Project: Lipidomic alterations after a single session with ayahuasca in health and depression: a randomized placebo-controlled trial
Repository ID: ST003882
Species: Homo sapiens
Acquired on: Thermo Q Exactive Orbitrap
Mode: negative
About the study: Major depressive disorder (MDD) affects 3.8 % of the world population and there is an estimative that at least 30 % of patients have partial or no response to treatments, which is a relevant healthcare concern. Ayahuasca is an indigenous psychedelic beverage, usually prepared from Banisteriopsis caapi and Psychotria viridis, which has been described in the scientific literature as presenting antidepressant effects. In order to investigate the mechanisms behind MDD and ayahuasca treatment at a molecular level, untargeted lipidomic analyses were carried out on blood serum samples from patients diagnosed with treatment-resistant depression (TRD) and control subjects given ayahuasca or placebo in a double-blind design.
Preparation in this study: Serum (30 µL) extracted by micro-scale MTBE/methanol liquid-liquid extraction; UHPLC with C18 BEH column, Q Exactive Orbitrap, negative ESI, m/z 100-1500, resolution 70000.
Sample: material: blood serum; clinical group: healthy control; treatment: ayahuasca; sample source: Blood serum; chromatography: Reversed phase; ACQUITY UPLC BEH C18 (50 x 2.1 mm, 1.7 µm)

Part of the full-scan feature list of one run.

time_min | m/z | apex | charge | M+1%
10.62 | 420.917 | 2.0e5 | - | -
10.64 | 396.876 | 3.9e5 | - | -
10.64 | 711.304 | 3.7e5 | - | -
10.64 | 285.026 | 3.2e5 | - | -
10.64 | 334.993 | 3.1e5 | - | -
10.64 | 447.333 | 2.9e5 | - | -
10.64 | 319.034 | 2.8e5 | - | -
10.64 | 382.915 | 2.5e5 | - | -
10.64 | 671.578 | 1.9e5 | - | -
10.65 | 568.353 | 5.0e5 | - | -
10.65 | 228.045 | 2.9e5 | - | -
10.66 | 875.301 | 3.4e5 | - | -
10.66 | 309.205 | 2.2e5 | - | -
10.67 | 608.454 | 4.1e5 | - | -
10.67 | 724.288 | 3.9e5 | - | -
10.67 | 512.856 | 2.9e5 | - | -
10.67 | 332.884 | 2.8e5 | - | -
10.67 | 418.955 | 2.8e5 | - | -
10.67 | 715.395 | 2.5e5 | - | -
10.67 | 259.119 | 2.3e5 | - | -
10.67 | 195.933 | 2.2e5 | - | -
10.68 | 572.877 | 4.4e5 | - | -
10.68 | 300.081 | 4.1e5 | - | -
10.68 | 314.981 | 3.2e5 | - | -
10.68 | 769.367 | 2.8e5 | - | -
10.68 | 727.283 | 2.5e5 | - | -
10.69 | 301.011 | 3.2e5 | - | -
10.69 | 416.942 | 2.8e5 | - | -
10.69 | 437.276 | 2.7e5 | - | -
10.69 | 703.660 | 2.6e5 | - | -
10.71 | 156.944 | 3.6e5 | - | -
10.71 | 252.979 | 3.1e5 | - | -
10.71 | 183.033 | 3.0e5 | - | -
10.71 | 413.221 | 2.9e5 | - | -
10.72 | 705.676 | 4.4e5 | 1 | 63
10.72 | 336.952 | 3.8e5 | - | -
10.72 | 500.917 | 2.8e5 | - | -
10.72 | 229.108 | 2.1e5 | - | -
10.73 | 448.997 | 5.0e5 | - | -
10.73 | 378.985 | 3.0e5 | - | -
10.73 | 318.037 | 2.9e5 | - | -
10.73 | 285.207 | 2.5e5 | - | -
10.74 | 651.521 | 4.4e5 | - | -
10.74 | 345.228 | 2.9e5 | - | -
10.74 | 301.129 | 2.7e5 | - | -
10.74 | 660.346 | 2.4e5 | - | -
10.75 | 141.011 | 4.9e5 | - | -
10.75 | 478.986 | 3.3e5 | - | -
10.75 | 216.004 | 3.0e5 | - | -
10.75 | 303.145 | 1.9e5 | - | -
10.77 | 323.221 | 3.2e5 | - | -
10.77 | 334.939 | 3.1e5 | - | -
10.77 | 202.997 | 2.7e5 | - | -
10.77 | 541.348 | 2.4e5 | - | -
10.77 | 301.078 | 2.4e5 | - | -
10.78 | 749.703 | 3.9e5 | - | -
10.78 | 496.891 | 3.2e5 | - | -
10.78 | 172.142 | 2.9e5 | - | -
10.79 | 302.999 | 4.4e5 | - | -
10.79 | 359.208 | 2.9e5 | - | -
10.79 | 194.989 | 2.2e5 | - | -
10.80 | 516.935 | 4.8e5 | - | -
10.80 | 873.303 | 4.8e5 | 1 | 62
10.80 | 549.525 | 3.4e5 | - | -
10.80 | 598.938 | 3.2e5 | - | -
10.80 | 403.234 | 2.6e5 | - | -
10.80 | 457.245 | 2.2e5 | - | -
10.80 | 375.239 | 1.9e5 | - | -
10.81 | 418.968 | 4.3e5 | - | -
10.81 | 203.983 | 3.5e5 | - | -
10.81 | 510.918 | 3.3e5 | - | -
10.81 | 224.023 | 3.2e5 | - | -
10.81 | 290.884 | 2.8e5 | - | -
10.81 | 429.249 | 2.2e5 | - | -
10.82 | 396.983 | 4.0e5 | - | -
10.82 | 284.030 | 3.6e5 | - | -
10.84 | 306.027 | 3.5e5 | - | -
10.84 | 204.000 | 2.9e5 | - | -
10.84 | 198.976 | 2.7e5 | - | -
10.84 | 280.979 | 2.6e5 | - | -
10.84 | 397.931 | 2.4e5 | - | -
10.84 | 419.265 | 2.1e5 | - | -
10.84 | 437.276 | 2.0e5 | - | -
10.85 | 351.221 | 4.8e5 | - | -
10.85 | 603.251 | 3.0e5 | - | -
10.85 | 405.269 | 2.6e5 | - | -
10.85 | 410.409 | 2.4e5 | - | -
10.85 | 315.181 | 2.3e5 | - | -
10.85 | 661.526 | 2.3e5 | - | -
10.85 | 419.240 | 2.0e5 | - | -
10.86 | 440.949 | 3.2e5 | - | -
10.86 | 456.935 | 3.1e5 | - | -
10.86 | 803.750 | 2.6e5 | - | -
10.86 | 203.030 | 2.4e5 | - | -
10.87 | 494.503 | 3.2e5 | - | -
10.87 | 141.012 | 2.9e5 | - | -
10.87 | 358.962 | 2.8e5 | - | -
10.87 | 305.161 | 2.7e5 | - | -
10.87 | 389.290 | 1.6e5 | - | -
10.88 | 655.508 | 2.6e5 | - | -
10.88 | 309.205 | 2.4e5 | - | -
10.88 | 363.203 | 2.2e5 | - | -
10.88 | 405.213 | 1.8e5 | - | -
10.89 | 492.962 | 4.0e5 | - | -
10.89 | 150.002 | 2.8e5 | - | -
10.89 | 487.290 | 2.5e5 | - | -
10.89 | 151.040 | 2.5e5 | - | -
10.89 | 168.914 | 2.1e5 | - | -
10.89 | 341.223 | 2.0e5 | - | -
10.91 | 531.284 | 3.3e5 | - | -
10.91 | 605.463 | 3.1e5 | - | -
10.91 | 289.130 | 2.4e5 | - | -
10.91 | 312.973 | 2.4e5 | - | -
10.92 | 745.708 | 2.9e5 | - | -
10.92 | 275.026 | 2.9e5 | - | -
10.93 | 509.352 | 3.2e5 | - | -
10.93 | 759.404 | 3.1e5 | - | -
10.93 | 438.967 | 3.0e5 | - | -
10.93 | 361.187 | 2.8e5 | - | -
10.93 | 791.750 | 2.4e5 | - | -
10.93 | 561.327 | 2.1e5 | - | -
10.93 | 141.024 | 2.1e5 | - | -
10.93 | 656.969 | 1.8e5 | - | -
10.94 | 748.727 | 3.2e5 | - | -
10.94 | 517.302 | 2.9e5 | - | -
10.94 | 104.303 | 1.7e5 | - | -
10.95 | 447.272 | 2.0e5 | - | -
10.97 | 457.999 | 3.5e5 | - | -
10.97 | 178.124 | 2.5e5 | - | -
10.97 | 503.287 | 2.5e5 | - | -
10.98 | 287.045 | 3.0e5 | - | -
10.98 | 301.078 | 2.4e5 | - | -
10.99 | 549.365 | 4.5e5 | - | -
10.99 | 437.436 | 4.0e5 | - | -
10.99 | 347.171 | 2.3e5 | - | -
10.99 | 301.202 | 2.0e5 | - | -
11.00 | 680.620 | 4.4e5 | - | -
11.00 | 925.810 | 4.1e5 | - | -
11.00 | 747.723 | 3.5e5 | - | -
11.00 | 338.239 | 3.3e5 | - | -
11.00 | 285.271 | 2.5e5 | - | -
11.00 | 309.174 | 2.5e5 | - | -
11.00 | 668.603 | 2.5e5 | - | -
11.00 | 194.989 | 2.1e5 | - | -
11.01 | 682.591 | 3.2e5 | - | -
11.01 | 952.828 | 3.0e5 | - | -
11.01 | 485.308 | 2.0e5 | - | -
11.03 | 489.271 | 2.7e5 | - | -
11.03 | 345.192 | 2.4e5 | - | -
11.03 | 215.165 | 2.0e5 | - | -
11.03 | 845.798 | 1.8e5 | - | -
11.04 | 225.113 | 2.6e5 | - | -
11.04 | 790.772 | 2.0e5 | - | -
11.05 | 239.128 | 2.7e5 | - | -
11.05 | 325.239 | 2.1e5 | - | -
11.05 | 457.281 | 1.9e5 | - | -
11.06 | 694.636 | 3.5e5 | - | -
11.06 | 389.077 | 2.8e5 | - | -
11.06 | 365.236 | 2.7e5 | - | -
11.06 | 305.161 | 2.6e5 | - | -
11.06 | 328.885 | 2.4e5 | - | -
11.06 | 478.327 | 2.3e5 | - | -
11.06 | 129.019 | 2.1e5 | - | -
11.07 | 603.252 | 3.1e5 | - | -
11.07 | 135.045 | 2.6e5 | - | -
11.07 | 226.145 | 1.9e5 | - | -
11.08 | 313.130 | 3.5e5 | - | -
11.08 | 879.530 | 2.8e5 | - | -
11.08 | 509.352 | 2.8e5 | - | -
11.08 | 153.092 | 2.8e5 | - | -
11.08 | 365.137 | 2.7e5 | - | -
11.08 | 931.514 | 2.6e5 | - | -
11.08 | 854.535 | 2.6e5 | - | -
11.08 | 373.223 | 2.2e5 | - | -
11.10 | 217.014 | 4.9e5 | - | -
11.10 | 394.978 | 4.2e5 | - | -
11.10 | 248.080 | 3.0e5 | - | -
11.10 | 338.240 | 2.5e5 | - | -
11.11 | 834.545 | 2.8e5 | - | -
11.11 | 377.967 | 2.3e5 | - | -
11.11 | 676.293 | 2.2e5 | - | -
11.12 | 297.008 | 3.7e5 | - | -
11.12 | 489.271 | 3.0e5 | - | -
11.12 | 411.348 | 2.7e5 | - | -
11.12 | 517.301 | 2.3e5 | - | -
11.12 | 731.729 | 1.9e5 | - | -
11.13 | 309.205 | 3.3e5 | - | -
11.13 | 306.027 | 3.3e5 | - | -
11.13 | 889.512 | 3.0e5 | - | -
11.13 | 173.082 | 2.7e5 | - | -
11.13 | 457.999 | 2.6e5 | - | -
11.13 | 285.026 | 2.6e5 | - | -
11.13 | 699.615 | 2.5e5 | - | -
11.13 | 294.179 | 2.4e5 | - | -
11.13 | 270.252 | 2.1e5 | - | -
11.14 | 937.595 | 4.3e5 | - | -
11.14 | 1004.556 | 3.9e5 | - | -
11.14 | 1006.583 | 3.5e5 | - | -
11.14 | 327.145 | 3.0e5 | - | -
11.14 | 309.174 | 2.6e5 | - | -
11.14 | 466.471 | 2.3e5 | - | -
11.14 | 141.062 | 2.2e5 | - | -
11.16 | 919.568 | 3.2e5 | - | -
11.16 | 253.143 | 2.8e5 | - | -
11.16 | 621.002 | 2.7e5 | - | -
11.16 | 853.528 | 2.1e5 | - | -
11.17 | 877.530 | 3.5e5 | - | -
11.17 | 211.134 | 3.2e5 | - | -
11.17 | 403.270 | 2.3e5 | - | -
11.18 | 875.571 | 4.7e5 | 1 | 60
11.18 | 914.559 | 4.4e5 | 1 | 72
11.18 | 702.597 | 3.0e5 | - | -
11.18 | 419.240 | 2.7e5 | - | -
11.18 | 452.455 | 2.7e5 | - | -
11.18 | 202.997 | 2.4e5 | - | -
11.18 | 807.621 | 2.3e5 | - | -
11.19 | 475.255 | 3.8e5 | - | -
11.19 | 951.563 | 2.8e5 | - | -
11.19 | 377.218 | 1.8e5 | - | -
11.20 | 925.577 | 4.9e5 | - | -
11.20 | 1005.555 | 3.3e5 | - | -
11.20 | 257.052 | 2.6e5 | - | -
11.20 | 209.969 | 2.6e5 | - | -
11.20 | 764.599 | 2.6e5 | - | -
11.20 | 271.191 | 2.4e5 | - | -
11.20 | 519.150 | 2.0e5 | - | -
11.22 | 881.622 | 4.3e5 | 1 | 58
11.22 | 485.308 | 2.2e5 | - | -
11.23 | 298.247 | 3.4e5 | - | -
11.24 | 961.552 | 4.4e5 | - | -
11.24 | 926.579 | 3.5e5 | 1 | 62
11.24 | 401.254 | 2.1e5 | - | -
11.25 | 977.921 | 2.7e5 | - | -
11.25 | 853.539 | 2.6e5 | - | -
11.25 | 531.316 | 2.0e5 | - | -
11.26 | 962.554 | 4.4e5 | 1 | 86
11.26 | 897.639 | 3.9e5 | - | -
11.26 | 627.018 | 2.9e5 | - | -
11.26 | 216.989 | 2.7e5 | - | -
11.26 | 1075.592 | 2.5e5 | - | -
11.26 | 1111.569 | 2.4e5 | - | -
11.26 | 127.040 | 2.3e5 | - | -
11.26 | 428.581 | 2.0e5 | - | -
11.28 | 362.982 | 4.6e5 | - | -
11.28 | 782.591 | 4.1e5 | - | -
11.28 | 266.151 | 2.7e5 | - | -
11.29 | 747.582 | 4.6e5 | - | -
11.29 | 802.810 | 4.1e5 | - | -
11.29 | 199.134 | 2.7e5 | - | -
11.29 | 193.962 | 2.2e5 | - | -
11.29 | 291.008 | 1.9e5 | - | -
11.30 | 217.014 | 4.5e5 | - | -
11.30 | 871.592 | 3.9e5 | - | -
11.30 | 323.221 | 3.8e5 | - | -
11.30 | 1076.594 | 3.4e5 | - | -
11.31 | 748.529 | 4.7e5 | - | -
11.31 | 873.587 | 4.0e5 | - | -
11.31 | 844.857 | 2.9e5 | - | -
11.31 | 971.832 | 2.8e5 | - | -
11.31 | 408.190 | 2.8e5 | - | -
11.31 | 416.976 | 2.8e5 | - | -
11.31 | 319.176 | 2.7e5 | - | -
11.31 | 425.327 | 2.6e5 | - | -
11.31 | 343.212 | 2.5e5 | - | -
11.32 | 931.608 | 3.5e5 | - | -
11.32 | 457.245 | 3.4e5 | - | -
11.32 | 227.092 | 3.0e5 | - | -
11.32 | 351.252 | 2.5e5 | - | -
11.34 | 358.946 | 3.4e5 | - | -
11.34 | 592.281 | 2.9e5 | - | -
11.34 | 353.137 | 2.5e5 | - | -
11.34 | 102.851 | 2.4e5 | - | -
11.35 | 473.279 | 3.8e5 | - | -
11.35 | 700.618 | 3.1e5 | - | -
11.36 | 843.854 | 4.7e5 | - | -
11.36 | 465.987 | 2.6e5 | - | -
11.36 | 355.011 | 2.5e5 | - | -
11.37 | 831.587 | 4.7e5 | - | -
11.37 | 800.556 | 3.7e5 | - | -
11.37 | 591.319 | 2.8e5 | - | -
11.37 | 204.000 | 2.6e5 | - | -
11.37 | 224.023 | 2.3e5 | - | -
11.37 | 419.240 | 2.3e5 | - | -
11.37 | 423.179 | 2.2e5 | - | -
11.38 | 438.967 | 4.8e5 | - | -
11.38 | 469.029 | 4.4e5 | - | -
11.38 | 243.087 | 3.1e5 | - | -
11.38 | 489.191 | 2.7e5 | - | -
11.38 | 341.160 | 2.3e5 | - | -
11.38 | 492.962 | 2.0e5 | - | -
11.40 | 379.197 | 3.2e5 | - | -
11.40 | 301.011 | 2.9e5 | - | -
11.40 | 306.027 | 2.3e5 | - | -
11.40 | 533.296 | 2.3e5 | - | -
11.40 | 389.290 | 2.0e5 | - | -
11.40 | 234.976 | 2.0e5 | - | -
11.41 | 521.530 | 3.6e5 | - | -
11.41 | 358.962 | 3.1e5 | - | -
11.41 | 475.175 | 2.7e5 | - | -
11.41 | 355.176 | 2.4e5 | - | -
11.41 | 238.990 | 2.2e5 | - | -
11.41 | 467.205 | 1.9e5 | - | -
11.42 | 198.976 | 2.5e5 | - | -
11.42 | 127.076 | 2.4e5 | - | -
11.42 | 357.156 | 2.4e5 | - | -
11.42 | 195.103 | 2.1e5 | - | -
11.43 | 257.052 | 3.0e5 | - | -
11.43 | 266.151 | 2.9e5 | - | -
11.43 | 202.997 | 2.5e5 | - | -
11.43 | 540.347 | 2.4e5 | - | -
11.44 | 885.900 | 3.0e5 | 1 | 69
11.44 | 409.405 | 2.6e5 | - | -
11.44 | 139.076 | 2.6e5 | - | -
11.44 | 194.989 | 2.5e5 | - | -
11.46 | 280.979 | 3.7e5 | - | -
11.46 | 670.574 | 2.7e5 | - | -
11.46 | 341.223 | 2.1e5 | - | -
11.46 | 295.095 | 1.8e5 | - | -
11.46 | 140.972 | 1.7e5 | - | -
11.47 | 250.982 | 2.6e5 | - | -
11.48 | 561.289 | 1.9e5 | - | -
11.49 | 847.652 | 3.7e5 | 1 | 71
11.49 | 621.001 | 2.7e5 | - | -
11.49 | 170.911 | 2.5e5 | - | -
11.49 | 243.197 | 1.9e5 | - | -
11.50 | 283.228 | 2.2e5 | - | -
11.50 | 450.198 | 2.1e5 | - | -
11.50 | 459.224 | 1.7e5 | - | -
11.51 | 173.004 | 3.4e5 | - | -
11.51 | 927.946 | 2.5e5 | - | -
11.51 | 357.228 | 2.5e5 | - | -
11.51 | 397.332 | 2.3e5 | - | -
11.51 | 501.307 | 2.2e5 | - | -
11.53 | 477.270 | 3.1e5 | - | -
11.53 | 549.525 | 3.0e5 | - | -
11.53 | 523.256 | 3.0e5 | - | -
11.53 | 385.260 | 2.4e5 | - | -
11.53 | 531.317 | 2.3e5 | - | -
11.53 | 208.015 | 2.1e5 | - | -
11.53 | 448.996 | 1.9e5 | - | -
11.54 | 717.749 | 4.5e5 | 1 | 57
11.54 | 419.240 | 2.7e5 | - | -
11.54 | 141.092 | 2.1e5 | - | -
11.54 | 495.442 | 1.9e5 | - | -
11.55 | 419.265 | 3.3e5 | - | -
11.55 | 340.294 | 2.3e5 | - | -
11.55 | 321.111 | 2.2e5 | - | -
11.55 | 377.966 | 2.0e5 | - | -
11.56 | 387.166 | 3.2e5 | - | -
11.56 | 311.150 | 2.4e5 | - | -
11.56 | 317.124 | 1.8e5 | - | -
11.57 | 410.163 | 2.4e5 | - | -
11.57 | 591.318 | 2.4e5 | - | -
11.57 | 257.239 | 2.2e5 | - | -
11.57 | 563.577 | 1.8e5 | - | -
11.57 | 341.306 | 1.7e5 | - | -
11.59 | 745.781 | 4.4e5 | 1 | 59
11.59 | 536.271 | 2.8e5 | - | -
11.59 | 287.045 | 2.7e5 | - | -
11.59 | 125.043 | 2.6e5 | - | -
11.59 | 409.332 | 2.6e5 | - | -
11.59 | 475.291 | 2.4e5 | - | -
11.59 | 355.322 | 1.9e5 | - | -
11.59 | 172.106 | 1.7e5 | - | -
11.60 | 217.012 | 3.9e5 | - | -
11.60 | 483.173 | 2.8e5 | - | -
11.60 | 491.249 | 2.2e5 | - | -
11.60 | 267.124 | 2.2e5 | - | -
11.60 | 257.052 | 2.0e5 | - | -
11.60 | 499.291 | 1.6e5 | - | -
11.61 | 759.796 | 4.2e5 | 1 | 60
11.61 | 621.001 | 2.8e5 | - | -
11.61 | 509.352 | 2.2e5 | - | -
11.61 | 343.140 | 2.2e5 | - | -
11.61 | 234.976 | 2.1e5 | - | -
11.61 | 353.173 | 2.1e5 | - | -
11.61 | 371.244 | 1.9e5 | - | -
11.62 | 229.181 | 4.0e5 | - | -
11.62 | 213.015 | 3.5e5 | - | -
11.62 | 577.593 | 3.5e5 | - | -
11.62 | 447.271 | 3.1e5 | - | -
11.62 | 394.271 | 3.0e5 | - | -
11.62 | 144.111 | 2.2e5 | - | -
11.62 | 127.040 | 2.2e5 | - | -
11.62 | 406.288 | 2.1e5 | - | -
11.62 | 174.992 | 1.7e5 | - | -
11.63 | 217.014 | 4.0e5 | - | -
11.63 | 275.114 | 2.2e5 | - | -
11.63 | 209.067 | 2.1e5 | - | -
11.63 | 437.026 | 2.0e5 | - | -
11.65 | 459.224 | 2.4e5 | - | -
11.65 | 381.168 | 2.0e5 | - | -
11.65 | 306.026 | 1.9e5 | - | -
11.66 | 424.388 | 2.8e5 | - | -
11.66 | 495.442 | 2.7e5 | - | -
11.67 | 787.826 | 2.8e5 | - | -
11.67 | 432.951 | 2.8e5 | - | -
11.67 | 441.018 | 2.5e5 | - | -
11.67 | 396.146 | 2.3e5 | - | -
11.68 | 187.061 | 2.0e5 | - | -
